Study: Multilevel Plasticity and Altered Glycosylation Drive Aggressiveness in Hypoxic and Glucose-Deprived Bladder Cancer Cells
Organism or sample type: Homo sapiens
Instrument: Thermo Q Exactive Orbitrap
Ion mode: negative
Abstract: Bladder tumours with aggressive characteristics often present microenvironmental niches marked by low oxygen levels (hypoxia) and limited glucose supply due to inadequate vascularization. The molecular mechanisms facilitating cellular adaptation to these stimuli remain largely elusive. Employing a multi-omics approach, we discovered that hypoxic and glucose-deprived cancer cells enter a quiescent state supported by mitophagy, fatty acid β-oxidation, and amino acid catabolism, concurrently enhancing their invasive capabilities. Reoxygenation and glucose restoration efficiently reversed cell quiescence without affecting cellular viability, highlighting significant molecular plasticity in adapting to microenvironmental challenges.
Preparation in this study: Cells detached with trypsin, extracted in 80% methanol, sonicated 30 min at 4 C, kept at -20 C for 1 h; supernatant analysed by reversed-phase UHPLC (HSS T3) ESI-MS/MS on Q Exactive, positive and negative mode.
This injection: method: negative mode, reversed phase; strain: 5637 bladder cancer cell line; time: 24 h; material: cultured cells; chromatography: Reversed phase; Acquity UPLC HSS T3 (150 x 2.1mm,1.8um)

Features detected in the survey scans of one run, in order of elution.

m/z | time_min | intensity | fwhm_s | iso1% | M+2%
194.9897 | 4.07 | 8.9e4 | 84 | - | -
283.2651 | 4.07 | 7.5e4 | 48 | - | -
149.9125 | 4.07 | 7.1e4 | 18 | - | -
187.8691 | 4.07 | 6.6e4 | 18 | - | -
187.8540 | 4.07 | 6.4e4 | 7 | - | -
258.9167 | 4.09 | 4.5e5 | 311 | - | -
192.9496 | 4.09 | 8.4e4 | 107 | - | -
178.9711 | 4.09 | 8.3e4 | 7 | - | -
184.9629 | 4.09 | 7.6e4 | 14 | - | -
367.8470 | 4.09 | 6.8e4 | 10 | - | -
332.7956 | 4.09 | 5.9e4 | 12 | - | -
138.8595 | 4.11 | 7.4e4 | 22 | - | -
176.9689 | 4.11 | 6.2e4 | 9 | - | -
405.8653 | 4.13 | 1.0e5 | 199 | - | -
264.8744 | 4.13 | 1.0e5 | 200 | - | -
290.9350 | 4.13 | 9.8e4 | 196 | - | -
424.7848 | 4.13 | 9.5e4 | 85 | - | -
128.9588 | 4.13 | 9.0e4 | 201 | - | -
103.0391 | 4.13 | 7.2e4 | 34 | - | -
177.9661 | 4.16 | 9.6e4 | 95 | - | -
196.9438 | 4.16 | 6.8e4 | 20 | - | -
195.0696 | 4.18 | 3.2e5 | 8 | - | -
197.1183 | 4.18 | 1.4e5 | 7 | - | -
305.0832 | 4.18 | 1.0e5 | 5 | - | -
299.8360 | 4.18 | 9.4e4 | 106 | - | -
305.9105 | 4.18 | 8.6e4 | 60 | - | -
195.9390 | 4.18 | 7.9e4 | 20 | - | -
372.9894 | 4.20 | 6.6e4 | 8 | - | -
169.0866 | 4.22 | 1.5e5 | 74 | - | -
173.0452 | 4.22 | 6.9e4 | 14 | - | -
167.1074 | 4.24 | 1.7e5 | 10 | - | -
188.0927 | 4.24 | 1.3e5 | 7 | - | -
239.1294 | 4.24 | 1.2e5 | 13 | - | -
239.0923 | 4.24 | 1.0e5 | 14 | - | -
313.1668 | 4.24 | 1.0e5 | 5 | - | -
178.9855 | 4.24 | 8.5e4 | 18 | - | -
316.8706 | 4.24 | 8.4e4 | 23 | - | -
307.9380 | 4.24 | 6.8e4 | 26 | - | -
199.0582 | 4.24 | 6.6e4 | 16 | - | -
227.2021 | 4.24 | 6.3e4 | 13 | - | -
281.8557 | 4.26 | 8.7e4 | 34 | - | -
124.9828 | 4.26 | 7.1e4 | 31 | - | -
298.1306 | 4.29 | 1.3e5 | 5 | - | -
387.8427 | 4.29 | 7.9e4 | 7 | - | -
182.9668 | 4.29 | 7.8e4 | 10 | - | -
249.9112 | 4.29 | 6.7e4 | 9 | - | -
465.8212 | 4.31 | 2.2e5 | 205 | - | -
190.9354 | 4.31 | 9.3e4 | 84 | - | -
254.9421 | 4.31 | 7.3e4 | 25 | - | -
313.8216 | 4.31 | 6.0e4 | 13 | - | -
309.8682 | 4.33 | 9.1e4 | 71 | - | -
329.8455 | 4.33 | 9.0e4 | 129 | - | -
186.8560 | 4.33 | 7.1e4 | 17 | - | -
288.8074 | 4.35 | 1.0e5 | 123 | - | -
297.9317 | 4.35 | 8.9e4 | 52 | - | -
467.8202 | 4.35 | 7.4e4 | 16 | - | -
385.8456 | 4.37 | 2.8e5 | 272 | - | -
184.8764 | 4.37 | 1.9e5 | 340 | - | -
212.9162 | 4.37 | 1.5e5 | 296 | - | -
342.1019 | 4.37 | 1.3e5 | 5 | - | -
193.0504 | 4.37 | 1.3e5 | 7 | - | -
440.8166 | 4.37 | 1.2e5 | 203 | - | -
277.9157 | 4.37 | 9.9e4 | 200 | - | -
338.8419 | 4.37 | 7.3e4 | 14 | - | -
184.9503 | 4.37 | 6.9e4 | 17 | - | -
183.9917 | 4.37 | 6.2e4 | 17 | - | -
456.2385 | 4.39 | 3.7e5 | 5 | - | -
241.1450 | 4.39 | 1.3e5 | 13 | - | -
214.8908 | 4.39 | 1.1e5 | 31 | - | -
518.8335 | 4.39 | 9.9e4 | 60 | - | -
103.0391 | 4.39 | 8.3e4 | 9 | - | -
296.9484 | 4.39 | 8.1e4 | 26 | - | -
241.2178 | 4.39 | 8.1e4 | 17 | - | -
326.8433 | 4.39 | 7.8e4 | 20 | - | -
308.9352 | 4.39 | 6.5e4 | 17 | - | -
317.0337 | 4.42 | 3.3e5 | 8 | - | -
301.0615 | 4.42 | 2.7e5 | 7 | - | -
299.8255 | 4.42 | 7.6e4 | 33 | - | -
252.9040 | 4.44 | 1.2e5 | 165 | - | -
129.0185 | 4.44 | 7.1e4 | 26 | - | -
242.9085 | 4.46 | 1.3e5 | 315 | - | -
181.8998 | 4.46 | 1.3e5 | 360 | - | -
134.9138 | 4.46 | 8.5e4 | 89 | - | -
121.9059 | 4.46 | 8.0e4 | 42 | - | -
357.0628 | 4.48 | 1.8e5 | 7 | - | -
225.9091 | 4.48 | 1.3e5 | 205 | - | -
201.1132 | 4.48 | 9.1e4 | 35 | - | -
308.7705 | 4.48 | 7.2e4 | 8 | - | -
333.7927 | 4.48 | 7.0e4 | 45 | - | -
334.8652 | 4.50 | 9.7e4 | 295 | - | -
329.2346 | 4.50 | 7.4e4 | 5 | - | -
375.8170 | 4.52 | 6.7e4 | 20 | - | -
342.8451 | 4.55 | 3.8e5 | 199 | - | -
323.8596 | 4.55 | 1.3e5 | 241 | - | -
191.9235 | 4.55 | 9.0e4 | 176 | - | -
318.9076 | 4.55 | 8.8e4 | 72 | - | -
412.8387 | 4.55 | 8.4e4 | 38 | - | -
386.8425 | 4.57 | 5.2e5 | 271 | - | -
408.7899 | 4.57 | 1.2e5 | 200 | - | -
321.8737 | 4.57 | 9.8e4 | 199 | - | -
